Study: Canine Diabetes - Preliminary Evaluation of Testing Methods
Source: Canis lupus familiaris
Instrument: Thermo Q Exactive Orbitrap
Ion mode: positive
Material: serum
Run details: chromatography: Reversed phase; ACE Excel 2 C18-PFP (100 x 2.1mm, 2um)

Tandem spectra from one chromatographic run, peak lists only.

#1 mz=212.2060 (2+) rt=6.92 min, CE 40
55.055; 34 / 58.065; 1000 / 72.551; 29 / 81.070; 33 / 84.960; 173 / 88.952; 60 / 104.488; 29 / 110.535; 30 / 110.857; 30 / 123.117; 46 /
140.143; 159 / 165.847; 32 / 243.242; 35 / 253.788; 31 / 284.270; 205 / 310.284; 39 / 330.458; 35 / 365.456; 38

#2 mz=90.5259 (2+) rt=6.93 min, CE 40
56.965; 1000 / 58.505; 73 / 67.510; 338 / 76.515; 500 / 79.018; 85 / 85.520; 83 / 88.023; 91

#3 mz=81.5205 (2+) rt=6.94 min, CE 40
56.965; 1000 / 58.505; 60 / 59.521; 37 / 67.510; 417 / 71.029; 104 / 76.515; 607 / 77.017; 20 / 85.521; 118 / 88.023; 62

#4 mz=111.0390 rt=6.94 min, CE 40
56.965; 454 / 60.045; 39 / 72.937; 86 / 77.013; 68 / 77.999; 24 / 79.018; 219 / 86.018; 80 / 87.004; 1000 / 88.004; 190 / 88.023; 307 /
90.948; 68 / 96.009; 250 / 97.010; 204 / 97.029; 35 / 98.007; 33 / 108.958; 61

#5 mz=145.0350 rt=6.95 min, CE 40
56.965; 52 / 60.987; 27 / 62.929; 39 / 78.997; 69 / 84.960; 358 / 97.008; 285 / 99.003; 43 / 102.970; 89 / 120.981; 39 / 121.966; 62 /
122.019; 1000

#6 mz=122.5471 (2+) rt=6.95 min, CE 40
56.965; 896 / 58.505; 87 / 67.510; 404 / 70.013; 68 / 76.515; 455 / 79.018; 794 / 79.520; 35 / 85.521; 59 / 88.023; 1000 / 88.525; 57 /
90.526; 33 / 97.028; 82 / 99.531; 29

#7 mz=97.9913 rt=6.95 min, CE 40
56.050; 41 / 56.965; 148 / 72.937; 139 / 77.999; 47 / 86.007; 47 / 87.004; 1000 / 90.948; 106 / 96.009; 223

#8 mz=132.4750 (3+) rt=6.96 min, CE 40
56.965; 400 / 58.065; 207 / 72.937; 564 / 76.515; 661 / 77.013; 418 / 85.520; 347 / 86.018; 198 / 86.096; 491 / 88.004; 597 / 88.023; 357 /
89.002; 474 / 90.947; 363 / 97.010; 1000 / 97.029; 219 / 98.007; 873 / 99.003; 262 / 99.512; 223 / 122.019; 376

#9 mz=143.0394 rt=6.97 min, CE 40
56.965; 214 / 78.997; 44 / 79.018; 171 / 84.960; 1000 / 88.023; 198 / 97.008; 230 / 102.970; 302 / 120.024; 284 / 120.981; 126

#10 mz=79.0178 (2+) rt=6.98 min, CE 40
56.965; 1000 / 58.505; 43 / 67.510; 343 / 74.975; 22 / 76.515; 526 / 85.520; 113 / 88.023; 24

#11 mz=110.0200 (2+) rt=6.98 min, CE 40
56.965; 77 / 67.510; 28 / 72.937; 48 / 76.515; 52 / 77.999; 52 / 79.018; 32 / 85.521; 33 / 86.006; 25 / 87.004; 1000 / 87.506; 50 /
88.004; 28 / 88.023; 47 / 90.948; 36 / 96.009; 198 / 97.010; 27 / 98.512; 24 / 113.964; 285 / 131.974; 220

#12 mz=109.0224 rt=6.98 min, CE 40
72.937; 48 / 77.999; 48 / 86.006; 106 / 87.004; 1000 / 90.948; 35 / 95.012; 36 / 96.009; 268

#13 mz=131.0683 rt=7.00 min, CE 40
56.965; 97 / 71.929; 43 / 72.937; 125 / 77.013; 38 / 86.018; 37 / 87.004; 478 / 88.004; 192 / 88.023; 93 / 90.948; 75 / 96.009; 128 /
97.009; 345 / 103.054; 64 / 106.015; 54 / 113.963; 141 / 115.964; 81 / 122.019; 55 / 125.961; 40 / 131.068; 1000

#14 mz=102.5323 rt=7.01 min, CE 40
56.965; 1000 / 70.013; 24 / 79.018; 230 / 88.023; 313 / 97.029; 34

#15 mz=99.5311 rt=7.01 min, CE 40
56.965; 1000 / 72.937; 93 / 77.013; 31 / 79.018; 141 / 83.013; 39 / 86.018; 53 / 87.004; 268 / 88.004; 37 / 88.023; 269 / 96.010; 30 /
97.010; 47

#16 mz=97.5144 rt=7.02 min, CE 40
56.050; 223 / 56.965; 366 / 57.045; 26 / 72.937; 172 / 74.998; 40 / 77.999; 34 / 86.007; 138 / 87.004; 1000 / 90.948; 136 / 95.011; 22 /
96.009; 250

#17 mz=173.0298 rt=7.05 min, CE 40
71.929; 109 / 72.937; 41 / 74.060; 28 / 80.993; 43 / 89.940; 162 / 90.903; 298 / 90.948; 33 / 97.008; 123 / 99.003; 369 / 107.950; 123 /
108.914; 28 / 122.019; 1000 / 125.961; 193 / 130.967; 54 / 132.003; 42 / 148.977; 296 / 149.940; 198 / 150.014; 651

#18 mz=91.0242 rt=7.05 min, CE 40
56.965; 1000 / 79.018; 64 / 88.023; 93

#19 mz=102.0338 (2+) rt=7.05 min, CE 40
56.965; 1000 / 58.505; 71 / 60.045; 23 / 61.040; 21 / 67.510; 475 / 76.515; 546 / 79.018; 238 / 85.521; 100 / 88.023; 354 / 97.028; 34

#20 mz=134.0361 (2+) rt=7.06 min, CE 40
55.055; 490 / 55.977; 95 / 56.235; 90 / 56.965; 1000 / 73.065; 108 / 76.515; 89 / 88.039; 154 / 97.991; 185 / 106.030; 102 / 116.002; 99 /
120.708; 98 / 130.088; 96 / 183.370; 90

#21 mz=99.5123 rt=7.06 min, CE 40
56.965; 1000 / 59.976; 21 / 70.013; 27 / 71.049; 38 / 72.044; 30 / 72.938; 47 / 77.013; 55 / 79.018; 135 / 86.018; 40 / 87.004; 418 /
88.023; 293 / 90.948; 41 / 96.010; 46 / 97.010; 29

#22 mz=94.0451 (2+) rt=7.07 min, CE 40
50.516; 28 / 59.521; 213 / 62.024; 25 / 68.527; 136 / 69.027; 26 / 71.029; 1000 / 71.530; 137 / 72.028; 82 / 77.008; 23 / 77.532; 21 /
80.034; 415 / 80.535; 64 / 81.033; 33 / 82.537; 46 / 100.024; 48 / 118.034; 35

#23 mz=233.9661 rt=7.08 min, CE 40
84.960; 1000 / 85.356; 491 / 92.855; 454 / 98.554; 549 / 112.921; 554 / 114.479; 444 / 114.703; 510 / 117.176; 501 / 129.377; 553 / 143.387; 403

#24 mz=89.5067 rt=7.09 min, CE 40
56.965; 1000 / 72.081; 25 / 79.018; 92 / 87.004; 71

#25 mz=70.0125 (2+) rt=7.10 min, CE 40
56.965; 1000 / 67.510; 401 / 76.516; 207 / 76.713; 166 / 124.029; 143 / 126.676; 145

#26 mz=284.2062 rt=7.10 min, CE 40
83.000; 938 / 83.005; 827 / 87.984; 903 / 130.014; 1000 / 188.039; 942

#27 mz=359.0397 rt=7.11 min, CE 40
61.147; 843 / 62.600; 1000 / 124.510; 880 / 142.554; 880 / 167.511; 990 / 183.009; 957 / 236.140; 920 / 264.284; 952

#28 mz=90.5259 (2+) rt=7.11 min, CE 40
56.965; 1000 / 58.505; 103 / 67.510; 458 / 76.515; 492 / 79.018; 90 / 85.521; 88 / 88.023; 120

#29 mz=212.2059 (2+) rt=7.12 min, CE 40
58.066; 1000 / 60.748; 66 / 67.786; 66 / 84.960; 360 / 88.953; 322 / 126.081; 72 / 140.144; 75 / 207.184; 71 / 284.269; 126 / 341.732; 69 /
368.266; 75

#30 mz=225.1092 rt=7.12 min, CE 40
84.959; 1000 / 113.964; 284 / 116.972; 362 / 155.975; 212 / 225.111; 501

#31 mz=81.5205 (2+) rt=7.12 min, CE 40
56.965; 1000 / 58.505; 30 / 59.521; 32 / 67.510; 421 / 71.029; 27 / 76.515; 536 / 79.018; 22 / 85.520; 95 / 88.023; 32

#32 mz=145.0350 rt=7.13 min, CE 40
56.965; 49 / 60.987; 27 / 62.930; 55 / 78.997; 80 / 84.960; 288 / 97.008; 306 / 99.003; 63 / 102.970; 84 / 120.980; 42 / 121.966; 84 /
122.019; 1000

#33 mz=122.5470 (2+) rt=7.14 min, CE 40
56.965; 974 / 58.505; 104 / 67.510; 484 / 70.013; 83 / 76.515; 489 / 79.018; 956 / 79.520; 36 / 85.521; 53 / 88.023; 1000 / 88.525; 49 /
90.526; 33 / 97.029; 73 / 99.531; 27

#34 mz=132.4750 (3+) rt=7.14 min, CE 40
56.965; 389 / 72.937; 337 / 76.515; 648 / 77.013; 369 / 85.521; 336 / 86.018; 327 / 86.096; 455 / 88.004; 759 / 88.023; 546 / 88.521; 242 /
89.002; 496 / 90.948; 250 / 97.009; 930 / 97.029; 283 / 98.007; 1000 / 99.004; 250 / 117.959; 238 / 122.019; 296

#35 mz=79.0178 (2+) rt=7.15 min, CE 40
56.965; 1000 / 58.505; 28 / 60.045; 29 / 67.510; 357 / 76.515; 511 / 85.521; 91

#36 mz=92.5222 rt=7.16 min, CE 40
56.050; 45 / 56.965; 81 / 58.961; 186 / 60.958; 1000 / 74.968; 50 / 90.020; 191

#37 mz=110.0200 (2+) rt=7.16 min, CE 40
56.965; 54 / 67.510; 28 / 72.937; 55 / 76.515; 64 / 77.999; 53 / 85.520; 29 / 86.007; 25 / 87.004; 1000 / 87.506; 55 / 88.004; 28 /
88.023; 63 / 90.948; 26 / 96.009; 273 / 96.511; 24 / 97.009; 36 / 98.512; 38 / 113.963; 274 / 131.974; 211

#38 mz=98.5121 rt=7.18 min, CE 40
55.935; 23 / 56.965; 819 / 57.045; 21 / 70.012; 22 / 71.049; 26 / 72.937; 141 / 77.999; 88 / 79.018; 133 / 87.004; 1000 / 88.023; 151 /
90.948; 164 / 96.009; 271 / 97.010; 82

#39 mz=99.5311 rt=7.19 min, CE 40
56.965; 1000 / 65.910; 29 / 72.937; 44 / 74.975; 33 / 77.013; 44 / 79.018; 313 / 83.013; 39 / 86.018; 38 / 87.004; 439 / 88.023; 341 /
96.009; 64 / 97.009; 60

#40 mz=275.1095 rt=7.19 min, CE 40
61.207; 120 / 69.498; 143 / 77.446; 138 / 80.127; 130 / 82.732; 152 / 84.960; 248 / 92.076; 164 / 97.834; 133 / 144.491; 122 / 144.569; 149 /
242.604; 165 / 275.108; 1000

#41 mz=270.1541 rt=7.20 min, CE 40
54.222; 676 / 65.063; 623 / 73.793; 693 / 74.423; 783 / 78.480; 652 / 89.356; 768 / 103.039; 1000 / 121.445; 770 / 181.010; 810

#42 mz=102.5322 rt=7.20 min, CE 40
56.965; 1000 / 79.018; 246 / 88.023; 330 / 97.029; 40

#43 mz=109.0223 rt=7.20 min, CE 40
72.937; 58 / 77.999; 40 / 86.007; 120 / 87.004; 1000 / 90.948; 33 / 95.011; 30 / 96.009; 229

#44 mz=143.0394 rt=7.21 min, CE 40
56.965; 284 / 70.013; 44 / 78.997; 51 / 79.018; 346 / 84.960; 1000 / 88.023; 436 / 97.008; 234 / 97.029; 47 / 102.970; 246 / 120.023; 292 /
120.981; 126

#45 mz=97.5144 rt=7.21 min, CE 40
56.050; 366 / 56.965; 445 / 57.045; 37 / 72.937; 128 / 86.006; 121 / 87.004; 1000 / 90.947; 47 / 96.009; 218

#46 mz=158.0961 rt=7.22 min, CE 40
55.935; 753 / 56.965; 72 / 71.929; 45 / 72.937; 313 / 89.940; 41 / 90.948; 219 / 97.008; 419 / 107.950; 75 / 108.958; 42 / 113.964; 36 /
114.971; 102 / 125.002; 349 / 125.961; 141 / 128.951; 182 / 135.944; 97 / 146.961; 297 / 153.956; 166 / 158.096; 1000

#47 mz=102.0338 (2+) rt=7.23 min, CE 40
56.965; 1000 / 58.505; 75 / 60.045; 32 / 61.040; 28 / 67.510; 480 / 70.013; 29 / 76.515; 516 / 79.018; 282 / 85.521; 86 / 88.023; 344 /
97.028; 41

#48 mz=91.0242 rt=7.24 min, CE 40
56.965; 1000 / 79.018; 52 / 88.023; 119

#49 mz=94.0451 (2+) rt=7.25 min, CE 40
50.516; 26 / 59.521; 192 / 60.022; 26 / 62.024; 50 / 68.527; 161 / 69.027; 22 / 71.029; 1000 / 71.530; 130 / 72.028; 72 / 77.532; 22 /
80.034; 548 / 80.535; 64 / 81.033; 33 / 82.537; 47 / 89.040; 22 / 100.024; 46 / 118.035; 46

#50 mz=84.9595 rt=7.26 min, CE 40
56.050; 1000 / 56.965; 924 / 57.034; 170 / 68.024; 205 / 84.960; 320

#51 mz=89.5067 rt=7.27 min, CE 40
56.965; 1000 / 72.081; 23 / 74.976; 23 / 79.018; 101 / 87.004; 50

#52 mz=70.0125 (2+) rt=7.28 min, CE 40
55.663; 241 / 56.965; 544 / 67.510; 498 / 74.300; 253 / 76.515; 1000 / 81.484; 285 / 94.306; 266 / 120.792; 263 / 140.005; 277

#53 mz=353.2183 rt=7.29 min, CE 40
83.004; 229 / 140.105; 241 / 148.087; 1000 / 230.140; 899 / 245.929; 234

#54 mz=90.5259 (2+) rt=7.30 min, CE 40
56.965; 1000 / 58.505; 86 / 67.510; 468 / 76.515; 549 / 79.018; 90 / 85.520; 112 / 88.023; 118

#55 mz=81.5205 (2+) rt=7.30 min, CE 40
56.965; 1000 / 58.505; 37 / 67.510; 423 / 71.029; 113 / 76.515; 489 / 85.521; 43 / 157.853; 20

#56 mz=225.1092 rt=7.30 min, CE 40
72.937; 287 / 84.959; 966 / 101.949; 273 / 103.900; 224 / 113.964; 284 / 162.009; 303 / 225.110; 1000

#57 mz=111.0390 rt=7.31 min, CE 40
56.965; 448 / 60.045; 26 / 72.937; 111 / 77.013; 64 / 79.018; 154 / 86.018; 26 / 87.004; 1000 / 88.004; 84 / 88.023; 308 / 89.002; 24 /
96.010; 279 / 97.010; 241 / 97.028; 43

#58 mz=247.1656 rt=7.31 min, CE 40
52.295; 144 / 69.493; 190 / 78.221; 153 / 92.077; 248 / 93.820; 187 / 124.087; 1000 / 153.544; 154 / 208.475; 149

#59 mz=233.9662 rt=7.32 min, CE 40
54.925; 566 / 56.255; 516 / 70.795; 512 / 84.960; 1000 / 167.916; 490

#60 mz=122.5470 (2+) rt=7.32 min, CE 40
56.965; 932 / 58.505; 105 / 67.510; 438 / 70.013; 75 / 74.975; 22 / 76.515; 456 / 79.018; 837 / 79.520; 35 / 85.520; 47 / 88.023; 1000 /
88.525; 41 / 90.526; 34 / 97.029; 73 / 99.531; 37
